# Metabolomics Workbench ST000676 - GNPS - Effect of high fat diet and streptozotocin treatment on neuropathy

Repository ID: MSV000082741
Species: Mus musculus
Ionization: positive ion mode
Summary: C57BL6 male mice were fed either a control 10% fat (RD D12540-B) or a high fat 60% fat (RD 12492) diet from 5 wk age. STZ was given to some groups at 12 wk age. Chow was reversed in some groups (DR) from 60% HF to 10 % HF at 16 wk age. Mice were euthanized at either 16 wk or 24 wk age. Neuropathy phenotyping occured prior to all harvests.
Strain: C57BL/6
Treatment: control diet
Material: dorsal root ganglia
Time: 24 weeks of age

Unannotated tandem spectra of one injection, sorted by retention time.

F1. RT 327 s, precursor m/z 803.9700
{"ms2": [[184.0735,100],[312.3637,91],[313.3595,13],[323.3368,14],[412.4452,4],[413.2670,75],[413.4552,9],[463.3506,6],[492.5095,17],[689.6542,5],[803.9630,31]]}

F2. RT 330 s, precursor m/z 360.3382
{"ms2": [[58.0662,9],[59.0660,1],[59.0724,2],[105.0333,4],[121.0880,2],[163.0742,10],[282.3160,20],[283.3196,19],[284.3224,64],[301.1332,2],[342.3044,1],[343.1582,3],[360.3434,100]]}

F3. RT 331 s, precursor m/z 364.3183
{"ms2": [[86.0711,2],[151.0901,1],[215.1312,1],[282.2980,1],[282.3272,6],[304.1774,2],[322.9909,2],[329.2419,3],[364.3221,100]]}

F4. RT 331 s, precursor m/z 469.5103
{"ms2": [[88.1138,26],[151.1438,3],[189.0156,3],[281.3100,2],[282.3101,3],[282.3261,7],[326.3429,9],[329.1666,8],[355.3599,3],[368.3521,33],[382.4067,100],[411.4025,6],[434.4063,4],[435.4117,7],[452.3911,4],[452.4464,10],[452.4602,9],[467.8159,3]]}

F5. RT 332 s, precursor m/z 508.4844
{"ms2": [[59.0643,12],[88.1107,2],[118.1252,4],[128.0671,3],[155.1115,2],[238.1480,5],[282.3051,4],[284.3258,3],[312.3603,10],[354.3748,3],[450.3954,1],[467.3143,5],[480.4516,1],[490.3980,2],[491.2954,5],[491.4597,1],[506.8287,10],[508.4789,100]]}

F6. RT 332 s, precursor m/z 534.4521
{"ms2": [[88.1120,32],[101.0545,3],[185.1526,2],[354.3628,5],[354.3774,5],[363.1833,13],[369.0183,7],[376.3563,25],[376.3718,10],[406.3847,5],[406.4044,14],[419.2240,12],[421.4230,5],[439.1099,4],[476.4268,8],[476.4628,6],[517.3422,18],[534.4526,100]]}

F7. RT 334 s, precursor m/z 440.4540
{"ms2": [[59.0625,9],[71.0830,1],[86.0695,2],[170.0779,2],[180.9864,1],[240.2254,2],[282.3138,3],[284.2987,3],[296.3363,1],[352.3932,1],[354.3694,22],[382.4014,14],[382.4181,5],[394.3959,3],[422.3971,5],[422.4336,5],[422.4557,2],[423.2484,3],[423.3386,2],[423.4085,3],[423.4300,3],[440.4543,100]]}

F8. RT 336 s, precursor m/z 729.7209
{"ms2": [[184.0743,2],[252.2661,1],[264.2683,17],[265.2718,14],[282.2771,2],[283.2867,1],[376.3549,16],[519.5251,1],[530.5291,2],[531.5349,9],[533.5529,2],[548.5434,7],[549.5424,38],[567.5550,5],[711.5963,100],[729.7209,5]]}

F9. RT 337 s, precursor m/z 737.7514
{"ms2": [[282.3123,2],[285.3083,3],[312.3766,2],[326.3346,3],[326.3837,2],[327.3826,2],[354.3695,14],[355.3735,11],[366.3788,3],[382.4099,12],[383.4088,16],[383.4410,4],[384.3829,100],[398.3924,2],[412.4131,2],[551.4940,5],[552.5012,22],[552.5361,3],[554.5012,4],[596.4769,40],[678.4813,3],[737.7595,13]]}

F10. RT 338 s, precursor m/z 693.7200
{"ms2": [[184.0731,39],[185.0776,7],[282.2801,9],[312.3630,6],[326.3830,3],[340.3944,4],[354.3737,100],[368.3525,2],[368.3866,6],[382.4076,6],[414.2715,2],[415.2745,1],[549.4869,1],[550.4899,11],[578.5234,5],[676.5248,6]]}

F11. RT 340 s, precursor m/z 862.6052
{"ms2": [[184.0751,9],[339.2870,3],[537.5502,1],[585.5284,13],[602.5207,8],[675.5360,1],[677.5522,99],[804.5583,100],[828.5965,1],[845.5516,6],[845.5905,2]]}

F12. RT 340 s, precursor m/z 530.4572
{"ms2": [[101.0625,1],[149.0577,7],[264.2616,2],[264.2758,1],[310.3503,3],[366.3761,13],[470.3424,1],[470.3693,3],[470.3922,9],[470.4184,1],[470.4388,5],[484.4058,6],[484.4274,5],[512.4365,11],[512.4589,10],[530.4564,100]]}

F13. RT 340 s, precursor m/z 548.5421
{"ms2": [[251.0465,5],[307.1082,11],[363.1726,39],[419.2350,36],[472.4171,3],[475.2974,100],[490.4264,1],[492.3209,1],[531.4022,2],[548.5419,2]]}

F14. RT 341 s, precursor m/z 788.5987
{"ms2": [[184.0716,19],[339.2831,1],[341.2950,1],[473.4272,1],[491.4339,2],[510.3922,2],[577.5137,5],[599.5300,2],[601.5201,6],[602.5122,3],[602.5325,2],[603.5270,61],[647.4864,3],[729.4948,1],[730.5347,100],[788.6071,63]]}

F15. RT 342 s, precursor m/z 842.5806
{"ms2": [[59.0638,2],[184.0731,1],[298.3462,1],[312.3614,14],[339.2881,2],[389.3036,2],[548.5312,2],[626.5146,2],[657.5884,1],[699.5273,1],[710.5910,11],[728.5978,3],[783.4475,2],[784.6115,1],[786.6619,2],[808.5198,1],[808.5432,2],[808.5721,3],[825.5495,2],[825.5768,1],[839.9172,1],[842.5744,100]]}

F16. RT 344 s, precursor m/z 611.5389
{"ms2": [[59.0637,1],[81.0704,1],[97.1017,1],[298.3473,14],[299.3524,12],[326.3409,1],[356.3909,1],[387.1058,1],[387.1266,1],[443.1677,3],[443.1873,3],[499.2339,17],[524.5358,1],[538.5476,2],[553.5607,1],[555.3069,11],[555.3384,2],[611.5421,100]]}

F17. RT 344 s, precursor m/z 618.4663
{"ms2": [[86.0710,1],[88.1134,18],[298.3500,5],[312.3744,1],[340.3912,4],[475.3104,1],[560.4395,1],[560.4829,2],[562.3934,7],[562.4167,4],[583.4610,4],[583.4764,1],[583.5217,2],[618.4678,100]]}

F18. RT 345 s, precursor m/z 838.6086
{"ms2": [[184.0717,11],[561.5333,2],[577.5193,3],[578.5224,15],[651.5251,2],[652.5380,1],[653.5441,16],[695.5176,2],[696.5106,4],[697.5074,34],[740.6110,3],[758.6143,2],[780.5533,100]]}

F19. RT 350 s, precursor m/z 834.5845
{"ms2": [[184.0740,10],[222.0954,1],[262.0562,1],[262.2513,3],[264.2646,1],[556.5690,1],[563.3512,1],[574.5460,3],[574.5661,3],[604.5533,1],[627.5433,1],[649.5175,28],[651.5517,1],[703.5701,7],[704.4938,1],[736.6101,28],[747.4774,1],[754.6125,10],[754.9067,1],[776.5569,2],[816.5992,1],[834.5918,100]]}

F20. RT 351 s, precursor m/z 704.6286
{"ms2": [[86.0981,4],[104.1080,1],[125.0003,9],[166.0625,2],[184.0732,100],[184.9628,2],[185.0756,47],[503.5027,1],[627.4932,1],[686.5679,19],[702.3302,9]]}

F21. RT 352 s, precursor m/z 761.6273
{"ms2": [[184.0735,30],[185.0761,2],[576.5065,5],[577.5178,4],[620.5288,2],[703.5746,100]]}

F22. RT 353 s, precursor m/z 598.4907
{"ms2": [[76.0233,8],[122.0271,11],[239.2397,3],[298.3398,3],[298.3477,2],[298.3687,1],[314.2426,5],[314.2578,6],[314.2745,7],[342.2456,25],[342.2617,10],[360.2551,34],[531.4522,3],[563.4326,2],[563.4655,5],[563.5103,3],[563.5305,7],[580.4207,5],[580.4853,2],[581.4993,3],[581.5424,2],[598.4890,100]]}

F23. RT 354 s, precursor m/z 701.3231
{"ms2": [[183.0374,2],[184.0744,37],[264.2687,1],[298.3455,1],[339.3016,1],[340.2905,3],[362.2385,1],[521.5002,2],[521.5262,3],[575.5012,100],[603.4721,2],[603.5457,9],[699.2388,1]]}

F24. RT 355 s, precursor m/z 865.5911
{"ms2": [[184.0737,8],[185.0746,1],[603.5308,3],[604.5403,3],[605.5501,100],[678.5496,3],[679.5521,4],[680.5675,28],[778.4349,1],[782.5673,1],[805.5186,2],[806.5630,6],[807.5701,84],[848.5707,9],[865.5933,88]]}

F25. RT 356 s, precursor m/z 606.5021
{"ms2": [[279.0964,1],[328.3570,100],[588.5084,5],[588.5495,2],[606.5002,12]]}

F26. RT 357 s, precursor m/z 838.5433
{"ms2": [[651.5340,5],[652.5372,8],[653.5472,100],[697.5192,62],[838.5482,95]]}

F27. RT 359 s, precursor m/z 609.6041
{"ms2": [[104.1049,1],[184.0722,4],[208.1809,2],[324.3566,1],[364.4023,1],[379.2495,2],[393.2459,2],[463.3077,2],[490.5370,1],[506.5498,1],[507.3300,1],[516.5222,2],[533.5361,21],[534.5188,5],[549.7766,1],[551.5488,100],[591.4576,6]]}

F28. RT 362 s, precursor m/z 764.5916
{"ms2": [[184.0722,8],[337.2730,9],[339.2896,1],[578.5207,1],[579.5244,7],[623.5012,100],[706.5367,50],[762.0950,1]]}

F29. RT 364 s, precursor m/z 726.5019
{"ms2": [[262.2514,16],[264.2784,4],[282.2764,4],[299.2651,16],[300.2892,3],[339.2903,30],[339.3102,6],[388.2623,55],[481.3858,7],[537.4331,5],[542.5042,8],[543.5150,7],[546.5168,39],[585.4420,4],[585.4883,100],[585.5427,6],[667.4695,8],[667.4915,23],[708.5743,4]]}

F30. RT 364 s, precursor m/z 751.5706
{"ms2": [[184.0632,1],[184.0767,1],[476.3058,1],[478.3264,1],[478.3416,1],[565.5267,1],[566.5283,4],[568.5092,15],[578.5186,12],[625.5291,3],[692.5027,12],[711.4063,1],[737.4486,1],[751.5638,100]]}

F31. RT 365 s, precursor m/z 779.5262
{"ms2": [[184.0724,8],[185.0798,4],[340.3006,2],[457.1853,2],[591.5242,7],[591.5563,4],[592.5250,39],[592.5726,3],[593.5130,8],[593.5400,20],[593.5752,7],[594.5402,100],[603.5206,3],[604.5179,4],[604.5526,5],[606.5463,7],[638.5189,7],[729.5835,4],[734.5634,9],[739.4335,7],[739.4814,3],[747.5258,2]]}

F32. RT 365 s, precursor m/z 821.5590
{"ms2": [[105.0649,1],[184.0735,4],[338.2994,3],[338.3150,1],[339.2911,1],[339.3118,5],[385.2734,15],[385.2964,1],[386.2688,14],[386.2873,6],[553.2687,2],[604.5422,2],[632.5706,1],[632.5883,1],[636.5521,6],[732.5583,1],[733.5328,2],[733.5627,3],[733.5959,2],[734.5577,12],[734.5956,5],[821.5534,100]]}

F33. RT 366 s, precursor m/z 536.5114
{"ms2": [[59.0635,11],[266.1869,2],[267.2647,1],[281.0399,2],[281.0562,2],[298.3401,2],[298.3514,2],[298.3689,1],[326.9641,1],[503.1115,6],[518.4819,1],[518.5173,1],[518.5582,1],[519.1377,1],[519.4369,3],[536.5173,100]]}

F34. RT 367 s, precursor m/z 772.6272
{"ms2": [[155.0105,1],[264.2690,1],[265.2514,2],[290.2828,1],[336.2897,17],[339.2899,100],[419.2542,2],[434.2668,8],[506.2884,5],[574.5533,2],[587.5399,9],[592.5654,3],[629.5375,1],[754.5412,3],[754.6169,8]]}

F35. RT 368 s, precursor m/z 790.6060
{"ms2": [[184.0732,14],[369.3534,2],[603.5345,5],[604.5397,8],[605.5422,40],[649.5176,3],[732.5547,100]]}

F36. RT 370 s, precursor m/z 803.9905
{"ms2": [[184.0737,16],[413.2668,9],[603.5444,16],[604.5286,5],[617.5483,15],[617.5732,3],[618.5524,100],[618.6656,3],[619.5493,7],[619.5677,2],[621.4919,17],[662.5247,4],[717.5890,6],[717.6287,3],[718.6083,11],[733.5366,5],[745.4703,13],[758.5744,6],[782.5101,5],[782.5752,5],[783.5936,6],[784.5550,4]]}

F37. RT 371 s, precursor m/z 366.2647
{"ms2": [[88.0816,1],[88.1135,100],[279.0912,3],[366.2650,26]]}

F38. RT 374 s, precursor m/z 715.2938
{"ms2": [[184.0724,17],[270.2291,5],[312.2702,10],[574.4880,100],[600.5064,79],[600.5318,24],[603.5406,79]]}

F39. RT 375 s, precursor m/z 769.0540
{"ms2": [[184.0723,6],[478.3354,3],[575.5074,5],[579.5317,100],[580.5377,26],[580.5704,2],[583.5358,3],[583.5653,4],[625.4949,6],[625.5171,2],[625.5422,5],[626.5196,7],[627.5142,16],[627.5428,5],[628.5462,6],[733.5682,3],[751.5286,3],[752.5714,4],[754.5313,5],[755.5452,3],[758.5652,33],[769.0438,12]]}

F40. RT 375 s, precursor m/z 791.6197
{"ms2": [[184.0730,1],[605.5484,12],[606.5543,100],[650.5192,8],[733.5546,5],[782.5611,2],[783.5700,2]]}

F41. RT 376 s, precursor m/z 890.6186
{"ms2": [[184.0737,8],[341.3057,2],[612.5999,1],[613.5527,50],[629.5532,4],[630.5536,26],[705.5803,16],[758.5643,1],[759.5704,3],[790.6441,1],[792.6607,3],[832.5837,100],[856.6083,1],[873.5803,13],[890.6176,43]]}

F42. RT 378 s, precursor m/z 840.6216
{"ms2": [[184.0740,2],[389.3065,1],[655.5660,79],[699.5346,100],[782.5711,21]]}

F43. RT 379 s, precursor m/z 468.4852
{"ms2": [[59.0631,13],[284.2952,2],[326.3427,2],[368.3514,2],[410.4371,65],[436.4061,1],[450.4281,1],[451.3542,1],[451.3857,2],[451.4532,7],[468.4879,100]]}

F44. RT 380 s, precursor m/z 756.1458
{"ms2": [[184.0760,100],[185.0739,8],[264.2642,27],[341.3210,19],[627.5071,39],[627.5469,56],[627.5737,15],[738.6243,11]]}

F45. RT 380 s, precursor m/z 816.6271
{"ms2": [[184.0729,13],[341.3061,1],[367.3181,1],[629.5452,3],[630.5585,5],[631.5634,100],[675.5435,3],[758.5679,96]]}

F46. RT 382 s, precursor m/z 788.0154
{"ms2": [[125.0004,1],[184.0724,47],[185.0767,13],[186.0800,11],[187.0803,1],[265.2569,1],[339.2887,1],[397.3841,1],[603.5305,100],[605.5479,2]]}

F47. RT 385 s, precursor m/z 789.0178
{"ms2": [[184.0737,20],[185.0760,2],[186.0751,2],[265.2520,2],[339.2909,2],[340.3846,1],[352.2903,2],[524.3090,1],[525.3266,1],[603.5348,100],[604.5349,42],[605.5538,11],[647.4984,2],[745.4659,1],[784.5837,5]]}

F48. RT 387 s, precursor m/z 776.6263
{"ms2": [[184.0727,19],[327.2889,1],[339.2876,2],[340.3902,5],[352.2864,1],[577.5150,2],[579.5355,1],[591.5349,100],[603.5333,2],[618.4053,1],[635.5357,5],[718.5721,77]]}

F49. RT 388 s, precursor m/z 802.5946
{"ms2": [[184.0723,8],[339.2867,3],[340.3941,7],[341.3034,5],[341.3933,3],[367.3264,2],[522.3546,2],[603.5279,8],[603.5516,7],[604.5778,2],[605.5334,2],[605.5587,5],[617.5508,39],[622.6083,9],[623.5626,5],[639.6235,3],[640.5928,3],[640.6161,4],[640.6378,2],[744.5527,2],[785.6020,3],[802.5896,100]]}

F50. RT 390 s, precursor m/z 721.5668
{"ms2": [[184.0731,17],[185.0768,5],[186.0794,3],[285.2425,4],[286.2467,3],[313.2764,5],[314.2755,6],[340.3936,2],[523.4523,1],[523.4744,3],[524.4755,17],[541.4838,1],[542.4778,4],[578.5195,1],[580.5352,1],[606.5536,2],[704.5403,1],[718.5833,1],[721.5770,100]]}

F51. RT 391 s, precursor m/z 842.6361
{"ms2": [[184.0734,12],[656.5775,2],[657.5791,40],[701.5440,5],[784.5831,100]]}

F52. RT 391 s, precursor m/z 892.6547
{"ms2": [[184.0735,9],[262.2567,1],[340.3969,1],[549.5468,2],[606.5439,4],[614.5892,1],[615.5648,2],[630.6099,4],[632.5861,2],[632.6208,5],[648.6209,4],[649.6337,3],[650.6345,6],[689.6304,2],[707.5988,68],[791.5569,2],[791.5817,2],[794.6516,9],[810.6735,2],[812.6485,3],[812.6821,6],[834.5981,100]]}

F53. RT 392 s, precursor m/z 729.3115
{"ms2": [[184.0721,43],[264.2706,20],[265.2694,29],[266.2772,9],[283.2815,5],[311.2594,10],[313.2728,7],[339.2933,11],[340.2902,7],[390.2737,6],[391.2701,5],[537.5382,6],[547.5387,5],[548.5300,51],[549.4658,9],[549.5388,92],[565.5272,5],[565.5574,7],[566.5555,31],[567.5548,100],[603.5478,8],[711.5671,14]]}

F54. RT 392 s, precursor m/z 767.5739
{"ms2": [[184.0733,18],[185.0766,3],[339.2902,6],[340.2906,5],[625.5187,8],[626.5234,100]]}

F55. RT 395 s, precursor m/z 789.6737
{"ms2": [[184.0732,7],[339.2877,1],[352.2881,1],[603.5365,8],[604.5374,100],[605.5496,32],[731.6071,21]]}

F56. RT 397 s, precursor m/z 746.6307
{"ms2": [[184.0733,47],[185.0771,5],[264.2690,9],[265.2738,9],[266.2737,3],[311.2568,25],[313.2744,43],[339.2929,3],[536.5323,4],[546.5256,4],[547.5283,7],[548.5306,21],[549.4876,56],[550.5438,2],[564.5319,5],[565.5381,9],[566.5396,26],[567.4970,16],[584.5589,2],[605.5437,3],[728.5927,100],[729.5535,2]]}

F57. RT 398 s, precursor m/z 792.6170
{"ms2": [[184.0731,38],[365.3035,2],[526.3287,1],[605.5472,15],[606.5551,21],[607.5568,100],[651.5338,34],[734.5688,30],[760.5890,2]]}

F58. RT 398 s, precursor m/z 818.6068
{"ms2": [[184.0739,17],[632.5752,1],[633.5731,6],[677.5486,3],[760.5858,100],[818.6141,53]]}

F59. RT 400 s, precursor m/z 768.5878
{"ms2": [[184.0733,14],[579.5309,3],[625.5338,1],[627.5332,49],[760.5831,2],[761.5858,1],[768.5807,100]]}

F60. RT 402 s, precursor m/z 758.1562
{"ms2": [[86.0962,1],[125.0015,2],[184.0734,100],[185.0755,7],[733.6219,1],[740.6140,1],[755.6058,4],[756.2062,1]]}

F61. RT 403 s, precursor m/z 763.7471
{"ms2": [[124.9996,3],[184.0731,100],[185.0761,50],[186.0775,38],[187.0798,5],[761.1561,6]]}

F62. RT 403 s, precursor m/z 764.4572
{"ms2": [[184.0734,100],[185.0759,54],[186.0774,51],[187.0804,11],[579.5352,92],[623.5038,10]]}

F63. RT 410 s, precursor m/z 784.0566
{"ms2": [[124.9998,3],[146.9808,1],[184.0732,100],[185.0754,2],[264.2695,3],[506.3439,2],[577.5209,3],[578.5164,6],[579.5275,4],[599.4975,3],[600.5128,16],[601.5015,3],[604.6075,5],[627.5341,5],[723.4928,5],[724.4671,2],[724.4989,6],[724.5234,3],[725.5183,2],[726.5498,3],[766.6573,11],[781.1085,2]]}
